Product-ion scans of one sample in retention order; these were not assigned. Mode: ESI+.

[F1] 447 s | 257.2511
m/e = 83.0889, 87.0513, 89.0669, 103.0816, 149.1355, 159.1421, 164.1600, 177.1643, 187.1746, 257.2509
Relative = 11, 11, 15, 16, 11, 10, 11, 10, 15, 100

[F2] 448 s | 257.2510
m/e = 83.0548, 85.1086, 89.0675, 97.1079, 101.0661, 103.0832, 117.0977, 139.1165, 205.1862, 257.2512
Relative = 5, 9, 22, 7, 11, 9, 8, 9, 6, 100

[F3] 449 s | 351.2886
m/e = 86.0848, 109.1077, 184.0721, 212.8899, 255.8458, 265.1404, 274.0920, 284.1219, 331.3167, 351.2883
Relative = 5, 4, 5, 6, 5, 4, 6, 5, 12, 100

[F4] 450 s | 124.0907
m/e = 83.0664, 116.9738, 124.0919
Relative = 5, 4, 100

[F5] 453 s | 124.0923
m/e = 107.0552, 124.0921
Relative = 6, 100

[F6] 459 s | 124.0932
m/e = 115.9708, 124.0930
Relative = 5, 100

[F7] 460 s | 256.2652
m/e = 99.0851, 115.9378, 128.9487, 139.0856, 169.8708, 182.0248, 211.9964, 216.1152, 221.0253, 256.2663
Relative = 8, 6, 6, 6, 6, 6, 6, 6, 8, 100

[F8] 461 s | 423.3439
m/e = 87.0532, 90.9831, 124.1269, 128.9591, 184.8904, 237.0535, 240.9756, 296.9252, 385.2468, 406.0987
Relative = 46, 100, 72, 65, 48, 50, 54, 48, 50, 70

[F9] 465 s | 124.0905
m/e = 115.9693, 116.9762, 118.0323, 124.0921
Relative = 6, 12, 3, 100

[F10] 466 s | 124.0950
m/e = 123.0731, 123.1025, 123.9664, 124.0922
Relative = 4, 14, 7, 100

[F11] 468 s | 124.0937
m/e = 83.0705, 84.9705, 115.9693, 124.0944
Relative = 7, 9, 5, 100

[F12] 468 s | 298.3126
m/e = 102.0982, 116.1115, 182.9074, 184.8978, 191.9240, 239.2571, 256.2034, 256.2643, 284.1156, 298.3145
Relative = 6, 6, 4, 4, 4, 4, 4, 14, 4, 100

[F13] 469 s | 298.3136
m/e = 151.0765, 162.9050, 184.8935, 206.8822, 233.9070, 252.8831, 256.2680, 257.2542, 281.1184, 298.3122
Relative = 7, 3, 11, 4, 3, 3, 5, 4, 4, 100

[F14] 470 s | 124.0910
m/e = 120.6679, 121.4223, 124.0926
Relative = 1, 2, 100

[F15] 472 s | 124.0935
m/e = 102.9591, 116.9767, 117.1357, 124.0922
Relative = 3, 7, 2, 100

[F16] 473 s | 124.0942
m/e = 115.9661, 116.9766, 124.0928
Relative = 2, 3, 100

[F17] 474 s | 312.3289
m/e = 125.1042, 149.0631, 184.8955, 209.1342, 252.8730, 252.8951, 280.9955, 306.9076, 310.3154, 312.3291
Relative = 3, 3, 11, 4, 4, 3, 4, 3, 5, 100

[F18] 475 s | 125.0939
m/e = 97.0914, 116.9793
Relative = 73, 100

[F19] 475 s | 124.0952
m/e = 115.9685, 124.0928
Relative = 9, 100

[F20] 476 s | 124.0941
m/e = 81.0493, 83.0690, 84.0631, 85.9459, 116.9744, 124.0927
Relative = 6, 7, 5, 5, 4, 100

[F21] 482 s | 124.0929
m/e = 83.0697, 84.0623, 115.9745, 116.9782, 124.0930
Relative = 8, 2, 3, 5, 100

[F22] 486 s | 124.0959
m/e = 116.9774, 124.0926
Relative = 3, 100

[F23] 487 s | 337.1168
m/e = 85.1110, 150.0691, 175.1582, 178.0086, 226.1837, 226.2207, 298.3145, 299.3176, 317.2680, 321.3107
Relative = 8, 9, 8, 6, 8, 9, 100, 24, 7, 7

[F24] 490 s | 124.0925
m/e = 83.0664, 116.9779, 124.0923
Relative = 8, 5, 100

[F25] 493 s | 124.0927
m/e = 83.0668, 110.0567, 116.9798, 124.0930
Relative = 3, 3, 8, 100

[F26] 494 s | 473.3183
m/e = 147.1232, 173.0427, 184.8912, 249.0708, 305.1261, 336.9265, 361.1910, 362.1883, 362.2126, 417.2587
Relative = 21, 13, 15, 23, 30, 16, 100, 16, 17, 60

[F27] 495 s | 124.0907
m/e = 84.0509, 107.0650, 115.9735, 116.9738, 124.0924
Relative = 4, 3, 3, 3, 100

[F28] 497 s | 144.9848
m/e = 85.0420, 116.9765, 120.9512, 121.9439, 121.9721, 131.9677, 133.9608, 144.9865
Relative = 8, 6, 8, 14, 100, 6, 8, 15

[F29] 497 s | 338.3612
m/e = 83.1037, 100.0824, 140.0804, 154.1738, 169.0451, 190.9112, 238.2275, 265.2629, 303.3089, 321.3122
Relative = 79, 100, 66, 66, 47, 53, 47, 55, 58, 98

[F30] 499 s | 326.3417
m/e = 80.9588, 90.9832, 184.9019, 237.0619, 242.1005, 261.8935, 284.2960, 285.3035, 324.3136, 326.3452
Relative = 5, 12, 6, 5, 6, 6, 31, 9, 5, 100

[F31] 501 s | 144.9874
m/e = 119.9790, 121.9711, 131.9662, 144.9865
Relative = 5, 100, 17, 18

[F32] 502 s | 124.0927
m/e = 100.8618, 124.0925
Relative = 2, 100

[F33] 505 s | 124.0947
m/e = 79.0631, 83.0687, 102.9426, 116.9376, 116.9759, 124.0929
Relative = 1, 2, 2, 1, 1, 100

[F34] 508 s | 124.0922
m/e = 80.0593, 83.0682, 107.0520, 107.0646, 116.9623, 124.0935
Relative = 3, 4, 2, 2, 3, 100

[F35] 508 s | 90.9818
m/e = 88.0090
Relative = 100

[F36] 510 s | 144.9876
m/e = 121.9706, 123.9236, 131.9671, 144.9855
Relative = 100, 4, 15, 19

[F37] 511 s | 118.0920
m/e = 116.1829, 118.0920
Relative = 3, 100

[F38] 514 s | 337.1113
m/e = 90.9861, 156.1380, 190.9072, 267.1100, 334.9787
Relative = 40, 50, 100, 32, 34

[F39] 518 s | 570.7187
m/e = 81.0391, 90.9849, 184.8875, 193.0320, 226.9486, 344.7733, 402.7338, 568.5530, 568.5780, 570.7197
Relative = 13, 17, 19, 15, 13, 20, 15, 14, 19, 100

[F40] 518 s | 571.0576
m/e = 81.0258, 191.9104, 233.1246, 282.8481, 312.3142, 342.8057, 481.7815, 521.2759, 540.0821, 571.0505
Relative = 16, 16, 16, 17, 22, 15, 17, 16, 17, 100

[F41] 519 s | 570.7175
m/e = 141.0345, 141.0865, 184.8938, 200.9568, 233.0785, 336.9311, 352.7931, 353.8149, 568.5728, 570.7125
Relative = 9, 12, 11, 10, 11, 12, 10, 12, 21, 100

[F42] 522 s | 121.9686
m/e = 95.0675
Relative = 100

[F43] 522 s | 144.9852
m/e = 103.0581, 117.9823, 121.9721, 131.9672, 144.9864
Relative = 2, 4, 100, 16, 35

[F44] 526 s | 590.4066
m/e = 158.9681, 184.8903, 245.1592, 252.8742, 352.8069, 424.7350, 587.5505, 588.3831, 588.5522, 590.3979
Relative = 10, 11, 9, 15, 13, 9, 100, 9, 60, 66

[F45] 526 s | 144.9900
m/e = 117.9640, 121.9306, 121.9715, 122.9658, 123.9717, 131.9686
Relative = 3, 2, 100, 2, 6, 15

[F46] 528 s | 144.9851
m/e = 120.9860, 121.1114, 121.9722, 123.9697, 131.9664, 144.9889
Relative = 3, 3, 100, 3, 12, 31

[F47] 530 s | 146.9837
m/e = 121.9667, 123.9711, 132.9716, 133.9650, 146.9851
Relative = 7, 100, 5, 19, 32

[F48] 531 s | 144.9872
m/e = 117.9848, 121.9715, 122.9799, 123.9714, 131.9659, 144.9857
Relative = 4, 100, 6, 4, 10, 32

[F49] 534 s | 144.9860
m/e = 121.9711, 123.9633, 131.9657, 144.9874
Relative = 100, 3, 10, 22

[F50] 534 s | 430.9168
m/e = 90.9833, 132.9953, 158.9679, 184.8932, 226.9516, 320.8717, 408.2156, 415.3098, 428.3039, 429.2876
Relative = 27, 8, 12, 14, 100, 14, 10, 9, 10, 21

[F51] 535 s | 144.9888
m/e = 121.9718, 122.9748, 123.9701, 126.9683, 131.9664, 144.9877
Relative = 100, 4, 3, 3, 15, 26

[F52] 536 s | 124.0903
m/e = 83.0666, 107.0684, 116.9744, 124.0926
Relative = 3, 1, 1, 100

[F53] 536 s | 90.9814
m/e = 88.0122
Relative = 100

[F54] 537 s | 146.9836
m/e = 121.9739, 123.9698, 124.9759, 133.9437, 133.9663, 146.9838
Relative = 11, 100, 6, 3, 18, 60

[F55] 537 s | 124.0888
m/e = 83.0614, 102.9631, 115.9673, 117.0307, 124.0925
Relative = 1, 1, 2, 1, 100

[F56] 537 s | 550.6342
m/e = 80.9605, 116.0755, 184.8951, 190.9081, 213.0380, 241.0841, 424.7402, 475.3018, 547.3532, 550.6290
Relative = 3, 5, 10, 11, 3, 4, 4, 4, 3, 100

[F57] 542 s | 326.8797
m/e = 90.9564, 90.9843, 158.9684, 175.9601, 184.8925, 190.9044, 233.9069, 261.8995, 279.9124, 281.9065
Relative = 9, 100, 77, 9, 25, 9, 21, 34, 19, 10

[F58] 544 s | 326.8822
m/e = 80.9530, 87.0862, 90.9845, 113.1364, 146.9157, 158.9688, 185.8946, 225.1178, 228.9005, 261.8992
Relative = 5, 6, 100, 5, 6, 36, 7, 5, 6, 14

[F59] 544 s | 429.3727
m/e = 90.9820, 103.0504, 158.9692, 165.0926, 190.9030, 205.1270, 226.9559, 414.2968, 427.3029, 429.3683
Relative = 67, 13, 26, 39, 11, 15, 100, 13, 33, 73

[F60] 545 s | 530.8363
m/e = 80.9552, 90.9845, 158.9701, 200.9546, 226.9579, 324.8076, 339.1805, 352.8035, 483.0665, 528.5014
Relative = 14, 16, 29, 12, 100, 11, 16, 13, 11, 19

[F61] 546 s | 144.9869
m/e = 103.9629, 121.9716, 123.9695, 131.9659, 144.9865
Relative = 3, 100, 4, 15, 24

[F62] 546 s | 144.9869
m/e = 85.0515, 117.9715, 121.9718, 122.9737, 123.9746, 131.9651, 144.9879
Relative = 2, 3, 100, 3, 3, 15, 19

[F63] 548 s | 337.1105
m/e = 96.0945, 107.9722, 133.0908, 184.1384, 202.8961, 223.2082, 236.1253, 242.8453, 269.1559, 335.2201
Relative = 82, 88, 65, 65, 76, 65, 68, 65, 59, 100

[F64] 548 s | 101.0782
m/e = 100.0705, 101.0775
Relative = 8, 100

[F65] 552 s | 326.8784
m/e = 90.9841, 158.9688, 174.0291, 184.8947, 188.9083, 189.9495, 191.0311, 192.8807, 210.8658, 302.9908
Relative = 100, 52, 6, 9, 6, 6, 6, 10, 9, 6

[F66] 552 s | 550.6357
m/e = 80.9560, 84.0530, 216.9270, 226.9539, 287.0200, 298.3513, 299.3513, 458.3501, 548.5048, 550.6301
Relative = 6, 5, 10, 6, 5, 14, 9, 6, 5, 100

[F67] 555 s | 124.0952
m/e = 80.9136, 81.8960, 83.0667, 102.9608, 124.0921
Relative = 1, 1, 1, 1, 100

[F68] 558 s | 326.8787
m/e = 89.0823, 90.9839, 121.1058, 158.9707, 174.9463, 176.8891, 190.9065, 191.0255, 213.0224, 252.8912
Relative = 7, 100, 9, 56, 9, 7, 9, 13, 9, 8

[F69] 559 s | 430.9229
m/e = 90.9843, 158.9762, 161.0275, 165.0987, 184.8934, 226.9549, 250.0085, 260.9428, 291.2055, 429.3532
Relative = 37, 11, 4, 8, 9, 100, 5, 4, 6, 7

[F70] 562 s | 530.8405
m/e = 90.9833, 158.9678, 159.9704, 184.8906, 190.9044, 200.9569, 226.9079, 226.9546, 362.9222, 394.8940
Relative = 27, 23, 8, 5, 10, 6, 4, 100, 4, 5

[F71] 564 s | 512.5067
m/e = 81.0757, 95.0938, 128.9597, 228.2313, 243.9451, 266.2918, 284.2978, 285.3163, 494.4906, 495.4920
Relative = 9, 9, 9, 21, 17, 43, 16, 10, 100, 28

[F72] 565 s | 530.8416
m/e = 90.9839, 157.0854, 158.9694, 159.1464, 190.8391, 190.9122, 226.9555, 227.9571, 362.9242, 508.9829
Relative = 32, 5, 40, 6, 6, 7, 100, 17, 17, 6

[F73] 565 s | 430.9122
m/e = 158.9686, 170.0333, 183.1214, 184.8998, 221.0487, 226.9542, 227.9547, 234.0227, 428.3133, 429.3163
Relative = 37, 5, 6, 5, 7, 100, 6, 5, 15, 11

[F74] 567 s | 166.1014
m/e = 84.0704, 124.0937, 125.0783, 139.9838, 148.0911, 149.1125, 166.1028
Relative = 6, 37, 7, 5, 7, 8, 100

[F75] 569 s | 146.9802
m/e = 104.0525, 105.9578, 120.9760, 121.9725, 122.9710, 123.9703, 131.9718, 133.9645
Relative = 3, 3, 3, 5, 4, 100, 2, 21

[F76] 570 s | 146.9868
m/e = 105.9736, 110.9592, 121.9738, 122.9751, 123.9704, 130.0305, 133.9669, 146.9853
Relative = 4, 3, 9, 11, 100, 3, 4, 30

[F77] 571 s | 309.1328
m/e = 80.9541, 90.9816, 108.0940, 193.1939, 239.0916, 240.9103, 269.0069, 280.1624, 307.1539, 309.1325
Relative = 13, 18, 10, 6, 7, 6, 12, 9, 7, 100

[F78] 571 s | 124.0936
m/e = 83.0586, 83.0813, 121.9689, 124.0924
Relative = 1, 1, 1, 100

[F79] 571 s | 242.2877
m/e = 90.9439, 90.9843, 107.9739, 127.1175, 134.9870, 198.9605, 242.2872
Relative = 7, 16, 11, 5, 6, 5, 100

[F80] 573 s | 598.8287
m/e = 90.9832, 158.9664, 182.8839, 184.8969, 226.9302, 226.9565, 227.9613, 294.9446, 362.9276, 550.7531
Relative = 46, 13, 12, 12, 14, 100, 19, 13, 22, 12

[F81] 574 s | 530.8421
m/e = 90.9827, 158.9474, 158.9673, 163.0026, 184.8857, 226.9561, 228.9314, 255.0196, 294.9460, 462.8832
Relative = 26, 6, 20, 6, 8, 100, 6, 7, 5, 5

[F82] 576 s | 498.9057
m/e = 90.9833, 158.9689, 184.8922, 226.9556, 227.9513, 295.9312, 362.9051, 388.8513, 430.9135, 497.3526
Relative = 26, 30, 5, 100, 5, 5, 6, 6, 9, 8

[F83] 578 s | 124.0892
m/e = 80.0195, 83.0679, 84.0504, 105.9619, 124.0923
Relative = 1, 2, 1, 1, 100

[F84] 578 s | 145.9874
m/e = 121.9721, 122.1455, 122.9728, 123.9694, 131.9664, 133.9646
Relative = 100, 2, 4, 43, 12, 5

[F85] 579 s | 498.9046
m/e = 90.9829, 101.0780, 158.9677, 184.8978, 226.9538, 227.9551, 294.9425, 294.9584, 320.8635, 362.9443
Relative = 22, 10, 32, 8, 100, 10, 10, 10, 10, 16

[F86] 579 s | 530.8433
m/e = 90.9831, 120.9884, 148.9370, 158.9691, 226.9559, 294.9502, 362.9303, 362.9825, 364.9410, 396.8911
Relative = 25, 4, 4, 38, 100, 6, 9, 4, 7, 4

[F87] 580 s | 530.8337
m/e = 90.9829, 107.9713, 158.9690, 200.9588, 207.9634, 226.9555, 227.9576, 256.9583, 362.9180, 394.8889
Relative = 21, 3, 19, 5, 3, 100, 5, 4, 4, 4

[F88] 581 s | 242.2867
m/e = 83.0981, 85.1103, 90.9801, 107.9784, 132.9835, 135.9950, 156.9960, 172.9851, 221.0083, 242.2879
Relative = 9, 11, 5, 4, 5, 6, 5, 6, 6, 100

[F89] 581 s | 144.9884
m/e = 121.9718, 123.9701, 131.9676, 144.9857
Relative = 100, 5, 14, 19

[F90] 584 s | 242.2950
m/e = 85.1077, 90.9840, 128.9559, 142.0634, 170.0899, 175.0370, 181.0912, 184.8925, 184.9251, 224.1651
Relative = 58, 89, 78, 69, 83, 72, 53, 53, 53, 100

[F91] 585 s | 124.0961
m/e = 83.0681, 100.9538, 107.0644, 110.9509, 124.0930
Relative = 1, 1, 2, 1, 100

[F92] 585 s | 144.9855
m/e = 121.9719, 122.9732, 123.9439, 123.9694, 131.9679, 144.9877
Relative = 100, 2, 3, 8, 15, 24

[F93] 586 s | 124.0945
m/e = 83.0680, 107.0661, 124.0927
Relative = 2, 1, 100

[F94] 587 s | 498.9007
m/e = 90.9822, 158.9682, 160.9697, 162.9141, 226.9069, 226.9541, 294.9378, 320.8642, 362.9223, 431.9306
Relative = 27, 50, 5, 4, 6, 100, 7, 5, 8, 5

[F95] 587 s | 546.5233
m/e = 87.9853, 90.9831, 158.9694, 184.8941, 216.9266, 226.9550, 264.2687, 272.9748, 298.3459, 546.5309
Relative = 31, 73, 71, 49, 53, 100, 77, 32, 60, 81

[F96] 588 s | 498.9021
m/e = 90.9827, 158.9710, 161.0272, 184.8933, 185.0867, 218.2355, 226.9555, 228.9637, 294.9412, 362.9361
Relative = 42, 9, 5, 10, 6, 5, 100, 5, 14, 13

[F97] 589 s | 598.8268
m/e = 90.9823, 158.9705, 226.9527, 227.9595, 292.1147, 336.8943, 362.9272, 394.8801, 430.9144, 528.9826
Relative = 23, 27, 100, 19, 8, 7, 29, 8, 7, 8

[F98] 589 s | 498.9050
m/e = 90.9830, 158.9690, 184.9069, 226.9560, 252.8584, 298.9828, 362.9292, 430.9130, 460.9577, 496.8440
Relative = 25, 42, 7, 100, 5, 4, 24, 6, 5, 7

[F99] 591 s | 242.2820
m/e = 85.1090, 107.9753, 160.0937, 184.9774, 202.1042, 223.1671
Relative = 85, 100, 18, 23, 23, 21

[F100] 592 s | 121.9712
m/e = 106.0708, 121.9709
Relative = 7, 100

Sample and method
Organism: Homo sapiens
Acquired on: impact
Study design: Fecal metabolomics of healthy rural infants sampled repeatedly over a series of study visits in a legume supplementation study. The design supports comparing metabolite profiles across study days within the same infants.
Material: feces
Method: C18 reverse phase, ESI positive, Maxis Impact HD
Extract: ethanol-water (9:1)
Clinical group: healthy
Time: day 24
Title: Malawi Legume Study
Tags: Stool, metabolomics
